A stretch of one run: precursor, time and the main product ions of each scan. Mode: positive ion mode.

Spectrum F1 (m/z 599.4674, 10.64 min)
strong (>30%): 411.362 412.366
medium (5-30%): 317.172 413.367
weak (<5%): 318.176

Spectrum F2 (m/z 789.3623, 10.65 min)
strong (>30%): 621.449 622.451
medium (5-30%): 623.455
weak (<5%): 123.041 211.094 433.346 621.363 624.471 643.441 787.556

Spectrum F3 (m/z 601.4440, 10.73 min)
strong (>30%): 317.171 411.362 601.443
medium (5-30%): 315.159 318.176 412.366 413.368 599.427
weak (<5%): 157.100 319.186 347.224 599.488

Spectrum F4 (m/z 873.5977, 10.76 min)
strong (>30%): 873.599
weak (<5%): 645.448

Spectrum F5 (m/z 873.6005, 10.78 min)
strong (>30%): 873.602
weak (<5%): 209.080 311.148 645.456 871.621

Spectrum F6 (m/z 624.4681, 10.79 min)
strong (>30%): 622.028
medium (5-30%): 540.006
weak (<5%): 211.094 393.972 455.987 475.993 477.990 558.018

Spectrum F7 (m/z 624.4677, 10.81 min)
strong (>30%): 622.028
medium (5-30%): 540.006
weak (<5%): 393.971 455.989 475.994 477.989 558.017

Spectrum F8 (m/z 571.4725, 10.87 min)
strong (>30%): 411.361
medium (5-30%): 261.145 412.365
weak (<5%): 109.103 123.041 137.058 157.099 253.103 262.156 413.369

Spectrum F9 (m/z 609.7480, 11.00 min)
strong (>30%): 609.744
medium (5-30%): 123.041 211.092 310.308 607.329 607.398
weak (<5%): 181.079 209.085 217.103 606.430 606.686 607.456

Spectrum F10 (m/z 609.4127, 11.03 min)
strong (>30%): 609.410
medium (5-30%): 123.041 179.065 606.433
weak (<5%): 107.966 137.056 197.078 209.080 235.131 237.108 251.125 280.261 283.267 291.125 310.305 329.206 607.345 607.522

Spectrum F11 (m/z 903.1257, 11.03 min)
strong (>30%): 903.128
weak (<5%): 115.964 339.147

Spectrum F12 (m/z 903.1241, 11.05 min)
strong (>30%): 903.123
weak (<5%): 899.625

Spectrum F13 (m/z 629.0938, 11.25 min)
strong (>30%): 629.092
medium (5-30%): 317.171 347.218
weak (<5%): 181.085 211.097 223.093 233.108 281.138 295.115 318.176 319.183 329.151 345.202 348.223 403.188 626.318 627.300 627.460

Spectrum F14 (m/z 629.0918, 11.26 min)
strong (>30%): 629.093
medium (5-30%): 317.170 347.218
weak (<5%): 123.043 193.082 197.081 221.114 223.089 237.105 318.171 319.181 323.142 345.204 348.221 375.252 627.294 627.463 627.530

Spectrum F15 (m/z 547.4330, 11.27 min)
strong (>30%): 263.162 547.432
medium (5-30%): 264.164 298.348 545.408
weak (<5%): 123.043 148.087 197.079 209.077 211.091 235.095 255.117 545.320

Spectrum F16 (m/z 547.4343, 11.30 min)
strong (>30%): 263.160
medium (5-30%): 217.122 264.163 298.346 545.371 545.404 547.431
weak (<5%): 90.978 123.041 184.895 209.079 237.108 327.265 494.005

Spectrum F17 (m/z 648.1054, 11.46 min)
strong (>30%): 648.106
weak (<5%): 181.081 197.076 198.864 217.082 226.952 235.127 269.135 279.156 311.147 361.230 419.198 645.443 645.505 646.423 646.492

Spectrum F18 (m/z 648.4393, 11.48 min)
strong (>30%): 648.439
weak (<5%): 123.042 137.058 179.065 181.084 183.064 211.093 217.105 237.112 295.149 331.210 361.236 645.457 645.540 646.149

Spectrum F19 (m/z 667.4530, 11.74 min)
strong (>30%): 667.453
weak (<5%): 123.039 147.006 158.964 166.058 249.145 265.143 271.114 295.147 311.296 349.174 664.466 665.368 665.468 665.570

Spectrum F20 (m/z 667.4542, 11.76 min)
strong (>30%): 667.454
weak (<5%): 107.965 158.963 209.082 223.092 237.112 275.126 293.173 311.293 437.216 665.437 665.516 665.572

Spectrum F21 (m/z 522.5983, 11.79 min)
strong (>30%): 522.597
medium (5-30%): 90.980 123.042 237.108
weak (<5%): 137.057 158.964 197.079 216.925 221.077 226.951 233.073 235.098 235.131 277.139 295.149 298.348 465.259 520.348

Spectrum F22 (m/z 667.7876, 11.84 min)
strong (>30%): 667.788
weak (<5%): 90.978 123.044 153.090 158.962 181.084 184.888 197.079 219.098 226.947 271.111 311.142 311.285 372.241 380.244 665.361 665.439 665.571

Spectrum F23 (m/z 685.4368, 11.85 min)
strong (>30%): 685.441
medium (5-30%): 132.986 158.964 181.078 216.917 245.077 251.120 321.127 381.176 429.255 667.454 667.787 668.130 683.451 683.593
weak (<5%): 90.975 179.068

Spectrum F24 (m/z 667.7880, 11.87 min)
strong (>30%): 667.787
weak (<5%): 107.966 132.986 158.964 197.078 209.078 226.951 279.123 283.115 295.151 311.296 367.165 447.288 496.274 497.271 664.470 665.437 665.571

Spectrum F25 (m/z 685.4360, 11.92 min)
strong (>30%): 685.436

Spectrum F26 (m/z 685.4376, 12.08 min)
strong (>30%): 685.437
weak (<5%): 90.975 158.962 165.053 192.080 197.079 209.078 216.920 255.124 305.209 385.183 431.271 559.515 681.559 683.317 683.410

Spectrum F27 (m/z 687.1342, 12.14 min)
strong (>30%): 685.436 687.134
weak (<5%): 123.041 137.057 209.074 219.101 311.152 329.153 431.278 621.424 684.442 685.340 685.550 685.606

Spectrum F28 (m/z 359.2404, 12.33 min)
strong (>30%): 359.239
medium (5-30%): 132.988 193.086 289.133

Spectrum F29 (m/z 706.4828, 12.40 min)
strong (>30%): 706.482
weak (<5%): 123.041 181.083 211.096 226.953 237.114 243.942 255.123 379.167 569.252 687.131 687.466 703.368

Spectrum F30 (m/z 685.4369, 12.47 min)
strong (>30%): 685.434
medium (5-30%): 123.042 158.960 226.951 683.414 683.448 683.634
weak (<5%): 107.968 193.086 237.106 251.125 253.143 283.117 323.145 327.074 381.199 383.166

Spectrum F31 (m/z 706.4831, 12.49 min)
strong (>30%): 706.482
weak (<5%): 107.966 123.041 132.983 158.962 181.085 193.085 197.080 226.950 243.951 253.100 259.049 351.165 380.247 467.308 679.461 703.499

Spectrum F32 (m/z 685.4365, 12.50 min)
strong (>30%): 685.440
medium (5-30%): 132.988 158.964 181.082 226.952 239.091 399.202 683.450
weak (<5%): 179.102 191.032 197.076 217.106 337.136 347.217 353.190 383.205 683.632

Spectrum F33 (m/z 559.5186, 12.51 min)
strong (>30%): 559.518
medium (5-30%): 107.967 181.083 557.440
weak (<5%): 90.977 158.964 195.096 197.077 209.077 226.949 253.139 267.116 557.372 557.488

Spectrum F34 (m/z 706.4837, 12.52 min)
strong (>30%): 706.482
weak (<5%): 123.042 137.055 158.966 193.077 216.921 223.090 226.955 237.109 251.125 267.122 323.144 703.370

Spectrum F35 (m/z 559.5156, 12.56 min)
strong (>30%): 559.516
medium (5-30%): 123.041 158.966 161.015 181.083
weak (<5%): 216.919 221.115 226.955 237.113 311.140 557.318 557.391

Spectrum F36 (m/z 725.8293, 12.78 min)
strong (>30%): 725.830
medium (5-30%): 226.949 685.439 686.436 706.142
weak (<5%): 90.977 123.042 158.966 421.226 554.366 687.446 706.470 706.823 707.163 723.545

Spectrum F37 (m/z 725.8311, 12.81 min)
strong (>30%): 685.436 725.832
medium (5-30%): 686.438
weak (<5%): 137.058 158.961 175.035 226.950 353.194 409.271 687.436 706.480

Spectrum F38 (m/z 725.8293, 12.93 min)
strong (>30%): 725.830
medium (5-30%): 685.439
weak (<5%): 132.986 158.963 175.033 197.076 209.077 225.078 226.951 231.060 307.115 383.191 686.437 687.446 724.250

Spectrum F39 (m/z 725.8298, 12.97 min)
strong (>30%): 725.830
medium (5-30%): 685.439 686.439
weak (<5%): 117.089 123.042 158.966 216.923 217.043 225.074 226.950 237.109 295.105 351.727 409.275 687.443 723.370

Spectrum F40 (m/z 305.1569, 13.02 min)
strong (>30%): 305.156
medium (5-30%): 91.056 167.996 303.141

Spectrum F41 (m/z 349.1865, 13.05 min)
strong (>30%): 349.184
medium (5-30%): 209.070 235.093 291.120 291.154 347.166
weak (<5%): 293.135

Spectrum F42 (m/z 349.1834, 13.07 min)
strong (>30%): 349.182
medium (5-30%): 347.170
weak (<5%): 80.948

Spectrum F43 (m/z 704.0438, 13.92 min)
strong (>30%): 644.007
medium (5-30%): 602.024 645.015 685.980

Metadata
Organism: Homo sapiens
Mass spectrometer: maXis
Preparation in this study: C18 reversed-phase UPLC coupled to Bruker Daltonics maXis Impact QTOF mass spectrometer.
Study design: Human fecal samples analysed by untargeted LC-MS metabolomics.
Material: feces
Method: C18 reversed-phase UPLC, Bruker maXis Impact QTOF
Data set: ONR - Human- QTOF
